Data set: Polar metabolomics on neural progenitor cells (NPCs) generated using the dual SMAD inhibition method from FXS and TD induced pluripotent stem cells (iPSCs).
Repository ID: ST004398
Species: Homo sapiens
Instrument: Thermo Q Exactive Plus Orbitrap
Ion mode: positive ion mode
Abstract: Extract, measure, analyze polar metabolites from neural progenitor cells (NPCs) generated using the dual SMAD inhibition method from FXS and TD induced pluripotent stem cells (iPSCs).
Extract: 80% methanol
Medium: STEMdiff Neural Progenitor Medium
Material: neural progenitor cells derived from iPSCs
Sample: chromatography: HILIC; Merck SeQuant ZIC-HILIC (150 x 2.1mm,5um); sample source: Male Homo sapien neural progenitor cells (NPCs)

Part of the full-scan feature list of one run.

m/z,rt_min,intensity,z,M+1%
270.315,11.45,4.2e4,-,-
209.117,11.45,4.2e4,-,-
121.101,11.45,3.7e4,-,-
193.108,11.47,6.3e4,-,-
223.173,11.47,5.5e4,-,-
112.112,11.47,4.7e4,-,-
115.054,11.47,3.9e4,-,-
262.907,11.49,1.6e5,-,-
278.909,11.49,5.5e4,-,-
362.211,11.49,4.5e4,-,-
165.070,11.49,4.2e4,-,-
177.061,11.52,5.4e4,-,-
236.149,11.52,5.0e4,-,-
164.107,11.52,4.3e4,-,-
213.123,11.52,3.8e4,-,-
322.873,11.52,3.4e4,-,-
70.066,11.54,1.0e5,-,-
167.081,11.54,5.4e4,-,-
201.123,11.54,5.2e4,-,-
99.044,11.54,4.2e4,-,-
253.043,11.54,4.1e4,-,-
236.164,11.54,3.9e4,-,-
424.101,11.57,5.6e5,1,16
369.249,11.57,3.5e5,-,-
446.084,11.57,1.4e5,-,-
139.075,11.57,5.0e4,-,-
176.143,11.57,4.9e4,-,-
185.128,11.59,2.6e5,2,24
177.087,11.59,1.6e5,-,-
155.081,11.59,8.5e4,-,-
150.027,11.59,5.0e4,-,-
213.185,11.59,4.3e4,-,-
184.133,11.59,3.6e4,-,-
123.117,11.59,3.4e4,-,-
158.922,11.61,6.4e4,-,-
120.089,11.61,4.5e4,-,-
232.169,11.61,4.1e4,-,-
113.060,11.61,4.1e4,-,-
196.093,11.61,3.8e4,-,-
370.253,11.64,6.9e4,-,-
380.858,11.64,6.1e4,-,-
306.075,11.66,5.2e5,1,11
328.057,11.66,1.7e5,-,-
466.112,11.66,5.9e4,-,-
190.050,11.66,5.5e4,-,-
241.179,11.66,4.6e4,-,-
186.008,11.66,4.3e4,-,-
255.159,11.66,3.7e4,-,-
140.071,11.66,3.7e4,-,-
185.154,11.66,3.5e4,-,-
171.141,11.68,4.4e4,-,-
213.148,11.68,4.0e4,-,-
277.179,11.68,4.0e4,-,-
111.075,11.68,3.9e4,-,-
125.096,11.68,3.8e4,-,-
357.249,11.71,1.3e5,-,-
179.129,11.71,8.6e4,-,-
115.050,11.71,4.6e4,-,-
322.873,11.71,3.8e4,-,-
186.222,11.73,4.5e4,-,-
297.916,11.73,3.9e4,-,-
97.085,11.73,3.7e4,-,-
191.093,11.76,5.7e4,-,-
114.128,11.78,4.4e4,-,-
189.135,11.80,1.6e5,-,-
228.196,11.80,5.4e4,-,-
129.139,11.83,4.8e4,-,-
120.102,11.83,4.6e4,-,-
167.118,11.83,4.3e4,-,-
137.107,11.83,4.0e4,-,-
544.457,11.83,3.6e4,-,-
250.038,11.85,1.3e5,-,-
85.040,11.85,5.1e4,-,-
82.066,11.85,4.2e4,-,-
159.100,11.85,4.2e4,-,-
302.966,11.85,3.9e4,-,-
196.126,11.85,3.9e4,-,-
310.087,11.88,4.2e4,-,-
190.126,11.88,3.7e4,-,-
227.127,11.88,3.6e4,-,-
405.009,11.90,1.8e5,-,-
603.024,11.90,1.2e5,-,-
422.036,11.90,8.4e4,-,-
124.112,11.90,5.9e4,-,-
143.048,11.90,5.2e4,-,-
143.118,11.90,4.5e4,-,-
196.118,11.90,3.9e4,-,-
523.998,11.92,4.8e5,1,12
598.068,11.92,1.2e5,-,-
99.067,11.92,6.4e4,-,-
643.943,11.92,5.8e4,-,-
586.993,11.92,5.7e4,-,-
625.006,11.92,5.4e4,-,-
171.076,11.92,4.9e4,-,-
115.076,11.92,3.8e4,-,-
243.158,11.95,1.8e5,2,26
161.128,11.95,1.3e5,-,-
141.077,11.95,4.4e4,-,-
228.123,11.95,3.2e4,-,-
545.982,11.97,1.0e5,-,-
